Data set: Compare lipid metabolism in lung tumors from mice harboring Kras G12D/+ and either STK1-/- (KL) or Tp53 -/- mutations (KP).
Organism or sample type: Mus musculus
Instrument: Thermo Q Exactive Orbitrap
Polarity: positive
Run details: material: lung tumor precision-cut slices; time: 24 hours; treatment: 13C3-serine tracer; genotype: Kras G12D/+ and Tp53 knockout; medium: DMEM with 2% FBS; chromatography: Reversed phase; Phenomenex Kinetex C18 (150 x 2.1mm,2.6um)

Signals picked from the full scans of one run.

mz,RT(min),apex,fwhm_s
842.745,15.26,2.8e6,7
832.775,15.27,4.8e6,23
845.755,15.27,7.6e5,5
575.503,15.28,2.2e6,26
832.670,15.28,2.0e6,8
1352.372,15.28,1.9e6,10
899.846,15.28,8.1e5,14
634.651,15.29,2.5e6,19
934.821,15.29,1.3e6,41
918.826,15.29,1.1e6,20
852.645,15.29,8.5e5,10
905.779,15.29,6.9e5,12
1350.373,15.31,1.5e6,9
980.865,15.31,1.2e6,17
893.827,15.32,1.6e6,16
1353.372,15.32,1.4e6,10
920.311,15.32,1.1e6,5
1740.586,15.32,7.4e5,13
907.753,15.32,1.1e6,17
888.841,15.33,3.1e6,20
886.834,15.33,2.4e6,19
885.831,15.33,2.4e6,18
908.807,15.33,2.3e6,39
952.778,15.33,2.2e6,13
778.744,15.33,1.4e6,34
891.821,15.33,1.1e6,15
904.775,15.33,1.0e6,17
606.544,15.33,9.8e5,15
540.534,15.33,9.0e5,18
919.715,15.33,7.5e5,13
903.891,15.33,6.3e5,10
891.852,15.34,4.1e6,21
890.848,15.34,3.0e6,19
903.741,15.34,2.4e6,15
897.731,15.34,2.3e6,17
900.743,15.34,1.8e6,16
865.765,15.34,1.7e6,15
897.841,15.34,1.1e6,18
810.756,15.34,7.1e5,16
899.876,15.34,5.8e5,18
537.524,15.35,3.6e6,20
888.749,15.35,2.5e6,17
890.818,15.35,1.1e6,14
1738.580,15.35,1.0e6,15
1056.896,15.35,9.9e5,21
981.870,15.35,8.6e5,22
1032.896,15.35,7.7e5,25
1735.564,15.35,6.7e5,16
1416.991,15.36,1.1e6,11
576.507,15.36,9.7e5,25
609.524,15.36,5.8e5,19
883.824,15.37,3.3e6,19
647.459,15.37,2.6e6,7
895.834,15.37,1.5e6,19
647.558,15.37,1.3e6,8
892.825,15.37,1.0e6,16
901.884,15.37,7.1e5,11
957.769,15.37,6.0e5,18
1743.532,15.37,5.5e5,13
887.746,15.38,4.0e6,16
885.770,15.38,3.6e6,17
854.746,15.38,1.5e6,6
906.811,15.38,1.4e6,14
890.755,15.38,1.1e6,16
909.823,15.38,8.3e5,13
903.720,15.38,7.2e5,15
882.761,15.39,4.2e6,15
582.545,15.39,8.4e5,14
897.870,15.39,7.5e5,15
578.513,15.39,1.1e6,17
921.833,15.39,9.8e5,15
873.716,15.40,5.8e6,15
889.845,15.40,4.0e6,20
985.890,15.40,2.5e6,46
699.678,15.40,2.4e6,15
894.831,15.40,1.2e6,19
1399.965,15.40,8.7e5,9
1736.570,15.40,6.7e5,18
887.838,15.41,3.2e6,20
781.460,15.41,3.0e6,6
867.812,15.41,9.1e5,20
896.806,15.41,6.7e5,19
1744.536,15.42,5.5e5,16
922.726,15.43,1.0e6,15
565.555,15.44,5.4e6,7
600.593,15.44,4.6e6,7
932.806,15.44,2.5e6,24
605.550,15.44,1.3e6,8
987.896,15.44,1.2e6,20
865.807,15.44,1.1e6,13
583.566,15.45,4.0e6,7
896.869,15.45,6.2e5,18
656.582,15.46,1.3e6,6
878.761,15.47,1.5e6,14
982.880,15.48,4.4e6,33
933.809,15.48,1.8e6,20
864.803,15.48,1.8e6,18
684.665,15.48,1.1e6,7
702.676,15.49,1.5e6,7
828.744,15.50,2.6e6,16
669.622,15.50,6.2e5,10
983.883,15.51,3.0e6,36
1475.996,15.51,8.1e5,10
1493.023,15.53,1.2e6,10
633.582,15.53,8.1e5,10
1306.320,15.53,6.2e5,4
676.625,15.53,6.2e5,7
675.646,15.53,2.0e6,6
676.648,15.53,1.6e6,6
635.654,15.53,1.4e6,20
1446.017,15.53,5.8e5,8
674.642,15.54,1.9e6,7
636.656,15.54,1.6e6,7
947.728,15.54,1.5e6,14
1477.000,15.55,8.1e5,8
1510.406,15.55,6.9e5,8
696.686,15.57,3.4e6,7
1425.981,15.57,2.7e6,12
946.726,15.57,2.6e6,15
694.641,15.57,1.9e6,17
668.619,15.57,1.0e6,11
845.748,15.58,4.0e6,11
1443.007,15.58,3.9e6,12
1447.962,15.58,1.5e6,14
625.519,15.58,1.4e6,30
573.488,15.58,1.2e6,10
918.752,15.59,6.2e5,12
1426.984,15.60,2.5e6,12
698.593,15.60,5.9e5,15
981.769,15.61,7.2e5,14
957.810,15.61,6.6e5,15
626.523,15.61,6.2e5,26
697.589,15.62,1.2e6,15
910.786,15.63,5.7e6,23
953.757,15.63,9.4e5,22
609.582,15.63,7.5e5,7
591.571,15.63,7.5e5,8
680.682,15.64,5.0e6,6
858.753,15.64,2.4e6,13
917.802,15.64,1.8e6,17
980.767,15.64,1.4e6,15
1518.026,15.64,7.1e5,9
919.808,15.64,7.0e5,17
954.820,15.64,5.5e5,5
896.710,15.65,4.9e6,20
551.503,15.66,2.4e6,43
626.608,15.66,1.1e6,9
932.756,15.66,9.9e5,23
977.757,15.66,9.3e5,13
682.598,15.66,5.9e5,9
634.640,15.66,5.8e5,7
894.703,15.67,1.9e6,19
681.686,15.67,1.7e6,6
915.800,15.67,1.4e6,18
1733.528,15.67,1.1e6,6
602.512,15.67,9.6e5,13
944.718,15.67,7.7e5,30
1739.490,15.67,7.2e5,14
742.650,15.67,5.8e6,18
897.712,15.67,2.8e6,18
956.809,15.67,1.1e6,24
555.517,15.67,1.0e6,16
1517.022,15.67,6.1e5,8
918.806,15.68,1.2e6,16
1736.477,15.68,9.2e5,15
1002.827,15.68,7.2e5,19
907.797,15.68,6.5e5,9
1730.518,15.69,1.3e6,12
956.767,15.69,1.2e6,15
1734.533,15.69,9.2e5,9
686.642,15.69,7.3e5,7
916.802,15.69,6.8e5,8
922.727,15.70,5.6e6,13
882.742,15.70,3.2e6,17
554.513,15.70,2.9e6,18
859.757,15.70,9.8e5,8
1738.483,15.70,8.6e5,14
1001.757,15.70,5.7e5,14
905.791,15.71,2.5e6,15
648.656,15.72,2.2e6,7
929.748,15.72,1.4e6,21
1735.473,15.72,9.6e5,10
883.745,15.73,9.3e5,15
1737.481,15.73,7.2e5,11
923.729,15.74,3.0e6,12
888.822,15.74,7.0e5,10
996.801,15.76,6.1e6,18
927.741,15.76,5.3e6,26
999.812,15.76,3.6e6,18
893.699,15.76,2.9e6,21
928.806,15.76,2.7e6,23
895.706,15.76,9.5e5,17
889.826,15.76,7.0e5,13
1760.564,15.77,9.4e5,22
1766.523,15.77,6.2e5,21
879.792,15.78,3.1e6,16
886.819,15.78,1.8e6,37
690.676,15.78,1.4e6,8
659.597,15.78,6.2e5,6
695.637,15.78,6.0e5,8
